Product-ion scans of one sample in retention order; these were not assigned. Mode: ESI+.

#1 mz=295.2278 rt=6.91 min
peakList <- data.frame(masses = c(193.032, 155.076, 109.128, 277.173, 137.084, 263.198, 153.080, 207.125, 125.047, 175.017),
  heights = c(100, 62, 46, 36, 35, 20, 16, 16, 13, 11))

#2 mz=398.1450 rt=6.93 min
peakList <- data.frame(masses = c(396.323, 381.145, 380.269, 269.117, 150.086, 353.301, 382.204, 341.102, 336.024, 379.218),
  heights = c(100, 16, 13, 9, 7, 6, 6, 6, 6, 5))

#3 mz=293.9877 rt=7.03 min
peakList <- data.frame(masses = c(183.037, 261.113, 205.100, 137.129, 193.028, 177.119, 151.021, 155.119, 125.076, 109.144),
  heights = c(100, 45, 28, 24, 20, 16, 16, 16, 14, 11))

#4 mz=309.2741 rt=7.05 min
peakList <- data.frame(masses = c(259.119, 203.116, 277.097, 289.145, 291.127, 196.995, 275.085, 231.075, 290.095, 263.100),
  heights = c(100, 53, 37, 37, 30, 17, 17, 16, 15, 15))

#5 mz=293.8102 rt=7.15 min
peakList <- data.frame(masses = c(209.098, 183.052, 137.125, 210.099, 261.061, 205.017, 193.025, 125.040, 275.065, 163.136),
  heights = c(100, 62, 21, 20, 19, 19, 14, 14, 13, 12))

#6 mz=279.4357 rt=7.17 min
peakList <- data.frame(masses = c(261.086, 195.097, 259.099, 243.081, 241.152, 260.267, 262.172, 217.231, 231.255, 135.018),
  heights = c(100, 83, 72, 43, 36, 32, 31, 26, 21, 20))

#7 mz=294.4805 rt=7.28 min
peakList <- data.frame(masses = c(183.024, 261.122, 193.068, 155.059, 109.149, 209.086, 275.133, 205.084, 137.109, 153.075),
  heights = c(100, 61, 49, 45, 44, 38, 36, 35, 34, 27))

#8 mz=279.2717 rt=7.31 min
peakList <- data.frame(masses = c(261.124, 259.129, 231.125, 175.090, 195.152, 205.066, 241.188, 243.106, 262.079, 260.156),
  heights = c(100, 50, 20, 20, 19, 19, 18, 15, 15, 15))

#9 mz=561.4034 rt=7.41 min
peakList <- data.frame(masses = c(245.109, 281.128, 199.081, 227.120, 280.844, 246.117, 200.007, 282.110, 171.097, 163.138),
  heights = c(100, 92, 51, 47, 37, 29, 26, 21, 19, 18))

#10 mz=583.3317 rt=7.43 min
peakList <- data.frame(masses = c(303.110, 565.118, 303.992, 561.242, 497.122, 430.054, 566.118, 304.180, 521.242, 546.143),
  heights = c(100, 13, 13, 12, 9, 8, 8, 7, 7, 6))

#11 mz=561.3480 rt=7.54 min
peakList <- data.frame(masses = c(543.238, 542.206, 525.180, 544.245, 524.152, 545.161, 526.247, 524.349, 507.258, 500.249),
  heights = c(100, 95, 40, 36, 26, 24, 22, 18, 18, 18))

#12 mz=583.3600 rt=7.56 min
peakList <- data.frame(masses = c(566.187, 564.162, 303.082, 524.130, 565.201, 262.125, 538.025, 536.090, 483.135, 523.086),
  heights = c(100, 79, 62, 39, 37, 34, 32, 31, 30, 30))

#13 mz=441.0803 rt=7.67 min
peakList <- data.frame(masses = c(421.248, 423.228, 405.235, 422.272, 403.222, 424.272, 353.204, 387.298, 404.229, 281.157),
  heights = c(100, 87, 54, 26, 23, 19, 17, 16, 15, 13))

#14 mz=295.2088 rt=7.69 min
peakList <- data.frame(masses = c(277.170, 275.151, 207.079, 193.111, 181.057, 259.188, 205.173, 261.145, 278.132, 265.131),
  heights = c(100, 36, 19, 17, 16, 16, 15, 13, 13, 12))

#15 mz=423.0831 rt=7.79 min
peakList <- data.frame(masses = c(405.212, 403.218, 353.152, 406.249, 404.225, 307.139, 335.195, 341.201, 283.104, 387.284),
  heights = c(100, 45, 42, 27, 19, 17, 17, 16, 15, 13))

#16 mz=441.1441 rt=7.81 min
peakList <- data.frame(masses = c(421.243, 423.238, 405.225, 422.224, 387.261, 424.215, 403.197, 323.157, 263.172, 393.242),
  heights = c(100, 98, 62, 36, 31, 23, 22, 17, 15, 13))

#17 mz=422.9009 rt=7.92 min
peakList <- data.frame(masses = c(403.226, 405.206, 404.232, 265.131, 249.109, 387.220, 351.134, 335.148, 223.130, 353.186),
  heights = c(100, 66, 39, 29, 17, 16, 14, 14, 13, 13))

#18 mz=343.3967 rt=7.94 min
peakList <- data.frame(masses = c(240.199, 325.152, 241.227, 324.066, 326.003, 281.235, 327.985, 327.118, 203.969, 199.116),
  heights = c(100, 64, 46, 32, 17, 16, 14, 13, 12, 11))

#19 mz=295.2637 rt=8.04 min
peakList <- data.frame(masses = c(184.039, 185.044, 275.191, 277.190, 169.054, 207.082, 109.113, 189.062, 151.035, 199.110),
  heights = c(100, 58, 47, 43, 32, 24, 24, 16, 15, 14))

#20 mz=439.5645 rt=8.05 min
peakList <- data.frame(masses = c(421.219, 285.148, 422.247, 267.164, 420.287, 403.188, 284.160, 423.268, 283.182, 405.284),
  heights = c(100, 31, 30, 28, 26, 25, 22, 18, 15, 14))

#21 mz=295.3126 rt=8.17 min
peakList <- data.frame(masses = c(277.128, 189.079, 181.113, 275.191, 184.008, 137.133, 245.116, 161.074, 247.980, 141.099),
  heights = c(100, 58, 56, 42, 29, 28, 24, 24, 22, 22))

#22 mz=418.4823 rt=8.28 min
peakList <- data.frame(masses = c(401.150, 356.247, 402.163, 399.306, 321.192, 357.272),
  heights = c(100, 41, 23, 18, 9, 8))

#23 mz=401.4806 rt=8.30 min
peakList <- data.frame(masses = c(201.043, 329.049, 383.129, 239.056, 311.136, 305.167, 268.000, 147.103, 317.100, 269.987),
  heights = c(100, 34, 33, 20, 20, 16, 14, 13, 13, 12))

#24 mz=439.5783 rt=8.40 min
peakList <- data.frame(masses = c(421.220, 403.184, 423.276, 422.229, 285.181, 369.148, 405.253, 355.157, 327.194, 341.132),
  heights = c(100, 33, 29, 26, 20, 18, 18, 15, 14, 13))

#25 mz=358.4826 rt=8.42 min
peakList <- data.frame(masses = c(340.207, 330.217, 341.176, 298.208, 206.107, 331.207, 284.102, 299.148, 316.197, 230.119),
  heights = c(100, 45, 23, 16, 14, 11, 9, 6, 6, 6))

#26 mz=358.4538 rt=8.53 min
peakList <- data.frame(masses = c(340.176, 330.231, 341.204, 298.123, 316.194, 206.091, 284.151, 339.157, 253.132, 311.184),
  heights = c(100, 36, 19, 17, 12, 12, 11, 8, 6, 5))

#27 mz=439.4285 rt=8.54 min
peakList <- data.frame(masses = c(421.239, 303.120, 403.212, 437.127, 420.216, 422.262, 283.165, 207.139, 165.122, 304.129),
  heights = c(100, 84, 38, 36, 35, 27, 25, 25, 21, 19))

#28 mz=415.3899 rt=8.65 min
peakList <- data.frame(masses = c(119.085, 295.037, 133.036, 397.159, 277.048, 398.163, 127.077, 279.149, 370.227, 296.042),
  heights = c(100, 33, 19, 18, 14, 7, 7, 7, 6, 6))

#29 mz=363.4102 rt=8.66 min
peakList <- data.frame(masses = c(333.281, 346.260, 345.269, 197.776, 247.022, 263.160, 333.745, 344.159, 160.085, 112.022),
  heights = c(100, 65, 62, 22, 22, 18, 16, 15, 13, 12))

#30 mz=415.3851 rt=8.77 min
peakList <- data.frame(masses = c(119.146, 397.226, 398.245, 295.037, 133.040, 396.269, 303.144, 395.308, 127.151, 360.072),
  heights = c(100, 34, 24, 24, 18, 17, 17, 12, 11, 10))

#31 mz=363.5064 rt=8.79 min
peakList <- data.frame(masses = c(345.152, 337.781, 345.833, 344.086, 237.138, 245.084, 306.116, 307.054, 318.114, 293.065),
  heights = c(100, 85, 54, 52, 48, 47, 45, 45, 44, 39))

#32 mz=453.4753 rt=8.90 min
peakList <- data.frame(masses = c(355.236, 187.126, 212.104, 356.240, 227.130, 188.108, 226.141, 225.144, 435.342, 297.217),
  heights = c(100, 77, 30, 23, 22, 20, 16, 13, 11, 11))

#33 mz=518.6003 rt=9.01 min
peakList <- data.frame(masses = c(184.062, 500.286, 501.272, 185.052, 502.266),
  heights = c(100, 88, 22, 6, 5))

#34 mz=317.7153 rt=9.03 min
peakList <- data.frame(masses = c(300.294, 282.302, 299.160, 270.320, 265.206, 271.082, 298.090, 243.230, 233.171, 257.112),
  heights = c(100, 79, 18, 16, 15, 12, 12, 10, 9, 8))

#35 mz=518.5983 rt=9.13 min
peakList <- data.frame(masses = c(500.278, 184.034, 501.234, 499.230, 502.338, 503.246, 185.108),
  heights = c(100, 92, 28, 7, 6, 6, 4))

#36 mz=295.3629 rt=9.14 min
peakList <- data.frame(masses = c(165.046, 151.127, 137.083, 193.092, 207.104, 167.070, 155.082, 277.202, 181.080, 179.062),
  heights = c(100, 66, 61, 58, 48, 46, 44, 34, 34, 31))

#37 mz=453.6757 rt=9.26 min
peakList <- data.frame(masses = c(175.134, 312.179, 327.214, 437.243, 435.296, 409.258, 436.246, 434.276, 273.143, 321.186),
  heights = c(100, 89, 83, 61, 60, 60, 58, 53, 22, 20))

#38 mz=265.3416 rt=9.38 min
peakList <- data.frame(masses = c(167.077, 194.046, 247.106, 177.075, 229.260, 173.134, 195.135, 246.087, 135.090, 139.086),
  heights = c(100, 97, 84, 57, 52, 50, 48, 46, 40, 38))

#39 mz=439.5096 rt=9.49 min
peakList <- data.frame(masses = c(421.195, 267.141, 285.156, 284.197, 403.204, 283.194, 422.210, 265.137, 393.216, 315.153),
  heights = c(100, 97, 68, 58, 39, 34, 34, 26, 17, 15))

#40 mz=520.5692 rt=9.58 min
peakList <- data.frame(masses = c(184.058, 502.293, 503.294, 504.361, 185.047),
  heights = c(100, 88, 17, 7, 4))

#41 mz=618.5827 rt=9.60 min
peakList <- data.frame(masses = c(601.197, 602.243, 529.145, 401.180, 201.086, 530.204, 603.233),
  heights = c(100, 27, 18, 9, 8, 5, 5))

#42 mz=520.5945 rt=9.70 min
peakList <- data.frame(masses = c(502.296, 184.082, 503.265, 504.295),
  heights = c(100, 29, 25, 4))

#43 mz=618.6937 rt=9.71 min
peakList <- data.frame(masses = c(601.228, 483.242, 423.252, 602.204, 484.209, 405.235, 529.090, 517.146, 560.041, 573.212),
  heights = c(100, 82, 63, 24, 23, 21, 17, 15, 13, 12))

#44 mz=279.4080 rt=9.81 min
peakList <- data.frame(masses = c(208.120, 177.177, 149.176, 135.150, 181.078, 209.035, 121.126, 191.091, 169.100, 137.055),
  heights = c(100, 38, 29, 27, 25, 24, 24, 20, 16, 14))

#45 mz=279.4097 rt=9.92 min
peakList <- data.frame(masses = c(208.086, 207.074, 121.133, 209.121, 181.113, 135.112, 149.124, 191.132, 177.015, 167.028),
  heights = c(100, 87, 39, 32, 30, 26, 21, 17, 15, 14))

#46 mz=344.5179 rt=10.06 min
peakList <- data.frame(masses = c(120.121, 327.265, 163.080, 325.177, 300.322, 301.329, 326.089, 219.116, 286.834, 199.240),
  heights = c(100, 88, 55, 47, 38, 25, 23, 21, 20, 17))

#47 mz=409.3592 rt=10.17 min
peakList <- data.frame(masses = c(284.129, 283.176, 285.131, 391.228, 259.116, 245.089, 339.191, 392.291, 267.182, 351.234),
  heights = c(100, 99, 73, 72, 71, 70, 42, 32, 31, 27))

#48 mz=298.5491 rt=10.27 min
peakList <- data.frame(masses = c(180.023, 149.099, 229.084, 263.206, 280.178, 278.209, 153.990, 278.991, 189.146, 186.209),
  heights = c(100, 89, 83, 72, 67, 53, 53, 38, 36, 35))

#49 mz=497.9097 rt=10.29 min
peakList <- data.frame(masses = c(480.338, 478.368, 481.308, 479.291, 236.118),
  heights = c(100, 40, 34, 15, 9))

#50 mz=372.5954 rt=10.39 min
peakList <- data.frame(masses = c(300.285, 282.195, 354.318, 301.229, 283.284, 353.239, 117.133, 355.342, 282.321),
  heights = c(100, 28, 25, 24, 16, 9, 8, 7, 6))

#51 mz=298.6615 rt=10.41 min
peakList <- data.frame(masses = c(281.115, 278.993, 282.019, 235.178, 211.053, 282.221, 279.183, 253.150, 186.053, 270.155),
  heights = c(100, 64, 51, 32, 31, 31, 30, 27, 25, 24))

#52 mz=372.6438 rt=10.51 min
peakList <- data.frame(masses = c(283.285, 300.298, 353.289, 116.133, 354.267, 282.304, 336.269, 355.317, 289.138, 284.281),
  heights = c(100, 68, 67, 50, 42, 32, 29, 25, 17, 16))

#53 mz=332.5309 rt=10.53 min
peakList <- data.frame(masses = c(240.291, 313.203, 241.303, 271.203, 243.142),
  heights = c(100, 15, 12, 5, 4))

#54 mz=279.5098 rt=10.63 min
peakList <- data.frame(masses = c(208.089, 181.088, 209.081, 148.965, 167.072, 207.169, 149.161, 191.095, 159.084, 173.056),
  heights = c(100, 71, 45, 24, 17, 16, 16, 15, 14, 11))

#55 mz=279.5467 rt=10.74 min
peakList <- data.frame(masses = c(208.098, 177.054, 181.101, 191.056, 209.063, 149.024, 139.002, 133.135, 145.073, 121.083),
  heights = c(100, 21, 19, 16, 14, 14, 13, 12, 12, 12))

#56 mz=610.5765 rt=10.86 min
peakList <- data.frame(masses = c(498.372, 499.344, 480.385, 481.329),
  heights = c(100, 30, 17, 7))

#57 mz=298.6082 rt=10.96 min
peakList <- data.frame(masses = c(279.228, 281.137, 265.081, 293.678, 173.116, 223.084, 228.084, 280.055, 278.741, 167.053),
  heights = c(100, 70, 27, 22, 22, 20, 17, 15, 14, 14))

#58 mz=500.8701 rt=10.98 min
peakList <- data.frame(masses = c(482.360, 483.320, 485.265, 484.392, 236.071, 359.169),
  heights = c(100, 27, 15, 9, 6, 5))

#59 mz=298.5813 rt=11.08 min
peakList <- data.frame(masses = c(281.158, 186.009, 270.165, 243.209, 278.868, 279.162, 268.772, 274.022, 187.084, 180.080),
  heights = c(100, 64, 63, 36, 35, 27, 27, 26, 26, 24))

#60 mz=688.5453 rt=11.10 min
peakList <- data.frame(masses = c(671.337, 668.597, 669.586, 503.212, 670.456, 672.411, 650.507, 257.162, 671.461, 301.137),
  heights = c(100, 89, 35, 22, 20, 18, 16, 13, 12, 10))

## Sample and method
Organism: Fungi
Acquired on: amaZon X
Preparation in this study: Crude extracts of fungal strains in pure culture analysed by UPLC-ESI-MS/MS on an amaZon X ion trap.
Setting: root endosphere isolate
Material: crude extract of pure fungal culture
Method: UPLC-ESI-MS/MS, amaZon X
Data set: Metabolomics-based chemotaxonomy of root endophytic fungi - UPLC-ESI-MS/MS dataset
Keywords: Endophytes, Fungi
